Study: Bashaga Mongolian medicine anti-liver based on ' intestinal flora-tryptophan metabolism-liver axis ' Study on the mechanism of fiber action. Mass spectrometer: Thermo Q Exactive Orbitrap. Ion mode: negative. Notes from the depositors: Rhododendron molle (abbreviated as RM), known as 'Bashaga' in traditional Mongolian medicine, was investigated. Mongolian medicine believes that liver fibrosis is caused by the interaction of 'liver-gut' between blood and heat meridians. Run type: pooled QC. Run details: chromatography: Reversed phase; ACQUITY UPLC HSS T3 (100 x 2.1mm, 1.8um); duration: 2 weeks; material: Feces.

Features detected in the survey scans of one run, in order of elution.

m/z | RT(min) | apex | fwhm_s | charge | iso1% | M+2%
469.2263 | 4.85 | 7.4e4 | 13 | - | - | -
543.3121 | 4.85 | 6.9e4 | 9 | - | - | -
249.8487 | 4.85 | 6.2e4 | 13 | - | - | -
289.7434 | 4.85 | 5.4e4 | 41 | - | - | -
335.2229 | 4.85 | 5.2e4 | 13 | - | - | -
359.2075 | 4.85 | 4.9e4 | 13 | - | - | -
241.7577 | 4.85 | 4.6e4 | 24 | - | - | -
237.1129 | 4.85 | 4.4e4 | 13 | - | - | -
525.2881 | 4.85 | 4.2e4 | 11 | - | - | -
306.8155 | 4.85 | 3.9e4 | 39 | - | - | -
197.7978 | 4.85 | 3.9e4 | 28 | - | - | -
611.3441 | 4.85 | 3.7e4 | 26 | - | - | -
529.2832 | 4.85 | 3.7e4 | 15 | - | - | -
541.3357 | 4.85 | 3.6e4 | 9 | - | - | -
303.1089 | 4.85 | 3.6e4 | 20 | - | - | -
362.7141 | 4.85 | 3.5e4 | 35 | - | - | -
309.1707 | 4.85 | 2.9e4 | 28 | - | - | -
553.3740 | 4.85 | 2.8e4 | 22 | - | - | -
226.9085 | 4.85 | 2.6e4 | 24 | - | - | -
467.3128 | 4.89 | 2.8e5 | 9 | - | - | -
387.2540 | 4.89 | 1.6e5 | 9 | - | - | -
421.3072 | 4.89 | 1.5e5 | 9 | - | - | -
357.2647 | 4.89 | 1.1e5 | 15 | - | - | -
433.2594 | 4.89 | 9.8e4 | 13 | - | - | -
397.1687 | 4.89 | 9.4e4 | 15 | - | - | -
457.2823 | 4.89 | 8.4e4 | 13 | - | - | -
619.2561 | 4.89 | 8.1e4 | 7 | - | - | -
287.7466 | 4.89 | 6.6e4 | 17 | - | - | -
292.6221 | 4.89 | 5.0e4 | 15 | - | - | -
177.0912 | 4.89 | 4.9e4 | 22 | - | - | -
511.2730 | 4.89 | 4.7e4 | 15 | - | - | -
429.1571 | 4.89 | 3.1e4 | 24 | - | - | -
463.2703 | 4.89 | 2.8e4 | 11 | - | - | -
117.0544 | 4.89 | 2.7e4 | 67 | - | - | -
144.0444 | 4.89 | 2.3e4 | 31 | - | - | -
487.3066 | 4.92 | 4.6e5 | 9 | 1 | 25 | -
222.8293 | 4.92 | 4.3e5 | 17 | - | - | -
357.1740 | 4.92 | 3.3e5 | 11 | 1 | 19 | -
193.8148 | 4.92 | 3.3e5 | 20 | - | - | -
475.3065 | 4.92 | 2.4e5 | 11 | 1 | 31 | -
149.9120 | 4.92 | 2.1e5 | 39 | - | - | -
257.8190 | 4.92 | 1.7e5 | 20 | - | - | -
225.9261 | 4.92 | 1.4e5 | 17 | - | - | -
591.3183 | 4.92 | 1.4e5 | 9 | 1 | 49 | -
285.1259 | 4.92 | 1.1e5 | 9 | - | - | -
435.2749 | 4.92 | 1.1e5 | 9 | - | - | -
240.9017 | 4.92 | 1.1e5 | 50 | - | - | -
509.3118 | 4.92 | 9.7e4 | 15 | - | - | -
145.8610 | 4.92 | 9.2e4 | 15 | - | - | -
541.3151 | 4.92 | 7.7e4 | 9 | - | - | -
120.8976 | 4.92 | 7.0e4 | 20 | - | - | -
495.2960 | 4.92 | 6.6e4 | 11 | - | - | -
479.3380 | 4.92 | 6.2e4 | 22 | - | - | -
309.2069 | 4.92 | 6.0e4 | 17 | - | - | -
443.2800 | 4.92 | 5.9e4 | 9 | - | - | -
180.8302 | 4.92 | 5.8e4 | 17 | - | - | -
529.3377 | 4.92 | 5.1e4 | 17 | - | - | -
360.7145 | 4.92 | 5.0e4 | 30 | - | - | -
251.8457 | 4.92 | 3.9e4 | 9 | - | - | -
521.2575 | 4.92 | 3.1e4 | 11 | - | - | -
123.8933 | 4.92 | 3.1e4 | 17 | - | - | -
241.9113 | 4.92 | 2.8e4 | 22 | - | - | -
207.1020 | 4.96 | 4.1e5 | 9 | - | - | -
255.1599 | 4.96 | 3.6e5 | 17 | 1 | 20 | -
498.2894 | 4.96 | 3.0e5 | 9 | 1 | 27 | -
651.4110 | 4.96 | 2.7e5 | 11 | 1 | 40 | 7
491.2780 | 4.96 | 2.7e5 | 31 | 1 | 26 | -
515.3019 | 4.96 | 2.4e5 | 9 | - | - | -
251.0922 | 4.96 | 1.7e5 | 9 | - | - | -
389.2698 | 4.96 | 1.6e5 | 11 | 1 | 25 | -
125.0344 | 4.96 | 1.1e5 | 20 | - | - | -
179.1069 | 4.96 | 1.1e5 | 7 | - | - | -
134.0348 | 4.96 | 1.0e5 | 18 | - | - | -
777.3117 | 4.96 | 9.8e4 | 9 | - | - | -
501.2856 | 4.96 | 8.7e4 | 9 | - | - | -
383.2228 | 4.96 | 6.1e4 | 11 | - | - | -
136.0505 | 4.96 | 5.9e4 | 28 | - | - | -
130.0399 | 4.96 | 5.3e4 | 33 | - | - | -
152.0455 | 4.96 | 5.0e4 | 17 | - | - | -
137.0345 | 4.96 | 4.9e4 | 26 | - | - | -
123.0187 | 4.96 | 4.8e4 | 37 | - | - | -
145.0509 | 4.96 | 4.7e4 | 22 | - | - | -
163.0615 | 4.96 | 4.6e4 | 20 | - | - | -
132.0555 | 4.96 | 3.6e4 | 30 | - | - | -
221.8419 | 4.96 | 3.0e4 | 41 | - | - | -
501.3222 | 4.99 | 4.2e5 | 9 | 1 | 30 | -
243.1598 | 4.99 | 1.2e5 | 15 | - | - | -
533.3478 | 4.99 | 2.5e4 | 15 | - | - | -
383.1527 | 4.99 | 2.5e4 | 26 | - | - | -
168.9305 | 4.99 | 2.5e4 | 20 | - | - | -
324.8460 | 5.03 | 3.1e5 | 20 | - | - | -
106.0397 | 5.03 | 2.0e5 | 35 | - | - | -
399.1842 | 5.03 | 1.2e5 | 30 | - | - | -
242.8995 | 5.03 | 5.2e4 | 50 | - | - | -
370.8388 | 5.03 | 4.9e4 | 24 | - | - | -
314.8175 | 5.03 | 4.7e4 | 20 | - | - | -
234.1576 | 5.03 | 3.6e4 | 26 | - | - | -
189.9307 | 5.03 | 3.2e4 | 22 | - | - | -
279.8484 | 5.03 | 2.9e4 | 20 | - | - | -
178.9226 | 5.03 | 2.5e4 | 20 | - | - | -
275.9058 | 5.03 | 2.4e4 | 28 | - | - | -
120.0555 | 5.03 | 2.3e4 | 30 | - | - | -
503.2317 | 5.07 | 1.1e5 | 9 | - | - | -
116.0241 | 5.07 | 2.8e4 | 20 | - | - | -
110.0347 | 5.07 | 2.3e4 | 11 | - | - | -
307.8559 | 5.10 | 5.3e5 | 18 | - | - | -
308.8639 | 5.10 | 4.7e5 | 13 | - | - | -
683.1452 | 5.10 | 2.4e5 | 11 | 1 | 43 | -
451.2700 | 5.10 | 2.1e5 | 26 | 1 | 28 | -
424.7834 | 5.10 | 1.9e5 | 9 | - | - | -
334.8634 | 5.10 | 1.9e5 | 9 | - | - | -
554.7186 | 5.10 | 1.8e5 | 11 | - | - | -
482.7889 | 5.10 | 1.5e5 | 11 | - | - | -
352.8535 | 5.10 | 1.4e5 | 20 | - | - | -
325.8541 | 5.10 | 1.4e5 | 20 | - | - | -
408.7884 | 5.10 | 1.2e5 | 11 | - | - | -
147.9379 | 5.10 | 9.2e4 | 15 | - | - | -
297.8270 | 5.10 | 9.1e4 | 17 | - | - | -
305.8606 | 5.10 | 7.2e4 | 13 | - | - | -
278.8531 | 5.10 | 7.1e4 | 20 | - | - | -
143.9378 | 5.10 | 6.9e4 | 26 | - | - | -
700.1353 | 5.10 | 6.7e4 | 9 | - | - | -
507.2048 | 5.10 | 6.4e4 | 9 | - | - | -
280.8688 | 5.10 | 5.9e4 | 13 | - | - | -
321.8720 | 5.10 | 5.7e4 | 37 | - | - | -
306.8685 | 5.10 | 5.7e4 | 15 | - | - | -
343.2485 | 5.10 | 4.5e4 | 17 | - | - | -
322.8507 | 5.10 | 4.5e4 | 13 | - | - | -
420.8410 | 5.10 | 4.2e4 | 9 | - | - | -
341.8362 | 5.10 | 4.2e4 | 17 | - | - | -
100.9521 | 5.10 | 3.8e4 | 20 | - | - | -
138.9057 | 5.10 | 3.7e4 | 41 | - | - | -
182.8959 | 5.10 | 3.3e4 | 20 | - | - | -
553.2843 | 5.14 | 7.7e4 | 13 | - | - | -
259.1913 | 5.14 | 5.4e4 | 9 | - | - | -
391.1551 | 5.18 | 2.2e5 | 9 | - | - | -
311.1863 | 5.18 | 1.8e5 | 9 | - | - | -
498.2819 | 5.18 | 1.7e5 | 9 | 2 | 99 | -
249.1130 | 5.18 | 1.3e5 | 7 | - | - | -
485.2911 | 5.18 | 1.3e5 | 17 | 1 | 49 | -
535.3638 | 5.18 | 1.1e5 | 15 | 1 | 35 | -
567.2989 | 5.18 | 9.2e4 | 13 | - | - | -
495.2963 | 5.18 | 8.4e4 | 9 | - | - | -
719.4134 | 5.18 | 7.2e4 | 22 | 1 | 36 | -
545.2783 | 5.18 | 5.4e4 | 17 | - | - | -
464.3098 | 5.18 | 4.8e4 | 59 | - | - | -
399.2749 | 5.18 | 2.7e4 | 13 | - | - | -
596.3230 | 5.21 | 2.9e5 | 22 | - | - | -
495.3327 | 5.21 | 1.3e5 | 22 | 1 | 29 | -
555.3531 | 5.21 | 5.2e4 | 52 | 1 | 40 | -
335.2228 | 5.21 | 4.7e4 | 9 | - | - | -
475.3431 | 5.21 | 4.0e4 | 22 | - | - | -
419.2436 | 5.21 | 3.8e4 | 13 | - | - | -
455.2798 | 5.21 | 3.7e4 | 17 | - | - | -
469.2956 | 5.21 | 3.4e4 | 11 | - | - | -
539.3045 | 5.25 | 5.0e5 | 11 | 1 | 33 | -
132.8666 | 5.25 | 5.0e5 | 13 | - | - | -
134.8639 | 5.25 | 3.4e5 | 11 | - | - | -
483.2728 | 5.25 | 3.0e5 | 20 | - | - | -
126.9038 | 5.25 | 2.4e5 | 11 | - | - | -
164.8351 | 5.25 | 1.8e5 | 44 | - | - | -
552.1266 | 5.25 | 1.7e5 | 17 | 1 | 26 | 107
224.8029 | 5.25 | 1.6e5 | 17 | - | - | -
136.8620 | 5.25 | 1.6e5 | 9 | - | - | -
461.2913 | 5.25 | 1.6e5 | 11 | 1 | 36 | -
325.2019 | 5.25 | 1.5e5 | 20 | 1 | 16 | -
423.1850 | 5.25 | 1.0e5 | 9 | - | - | -
498.3186 | 5.25 | 9.7e4 | 11 | - | - | -
392.2289 | 5.25 | 8.0e4 | 11 | - | - | -
541.2105 | 5.25 | 7.6e4 | 11 | - | - | -
457.2810 | 5.25 | 6.6e4 | 20 | - | - | -
391.2132 | 5.25 | 6.5e4 | 11 | - | - | -
160.0241 | 5.25 | 5.9e4 | 15 | - | - | -
556.1202 | 5.25 | 5.3e4 | 22 | - | - | -
517.3164 | 5.25 | 5.3e4 | 48 | - | - | -
555.3305 | 5.25 | 5.0e4 | 7 | - | - | -
541.2822 | 5.25 | 4.9e4 | 9 | - | - | -
237.1855 | 5.25 | 4.2e4 | 11 | - | - | -
328.0521 | 5.25 | 3.7e4 | 24 | - | - | -
335.1866 | 5.25 | 3.4e4 | 13 | - | - | -
527.3042 | 5.25 | 3.3e4 | 35 | - | - | -
170.8323 | 5.25 | 3.3e4 | 24 | - | - | -
409.1718 | 5.25 | 3.2e4 | 13 | - | - | -
311.1688 | 5.25 | 3.2e4 | 13 | - | - | -
161.8835 | 5.25 | 3.2e4 | 24 | - | - | -
171.0654 | 5.25 | 3.1e4 | 13 | - | - | -
473.3273 | 5.29 | 5.4e5 | 9 | 1 | 34 | -
459.2728 | 5.29 | 5.0e5 | 9 | 1 | 30 | -
143.8640 | 5.29 | 4.9e5 | 22 | - | - | -
410.2311 | 5.29 | 4.0e5 | 15 | 1 | 20 | -
381.1718 | 5.29 | 3.2e5 | 11 | 1 | 20 | -
135.9698 | 5.29 | 2.8e5 | 13 | - | - | -
554.2039 | 5.29 | 2.4e5 | 9 | 1 | 22 | -
926.4835 | 5.29 | 2.2e5 | 9 | 1 | 61 | -
449.3270 | 5.29 | 2.1e5 | 13 | - | - | -
580.1971 | 5.29 | 2.0e5 | 11 | 1 | 32 | -
265.1443 | 5.29 | 1.8e5 | 9 | - | - | -
165.0183 | 5.29 | 1.8e5 | 13 | - | - | -
280.1243 | 5.29 | 1.7e5 | 41 | 2 | 23 | -
578.2187 | 5.29 | 1.6e5 | 11 | 1 | 58 | -
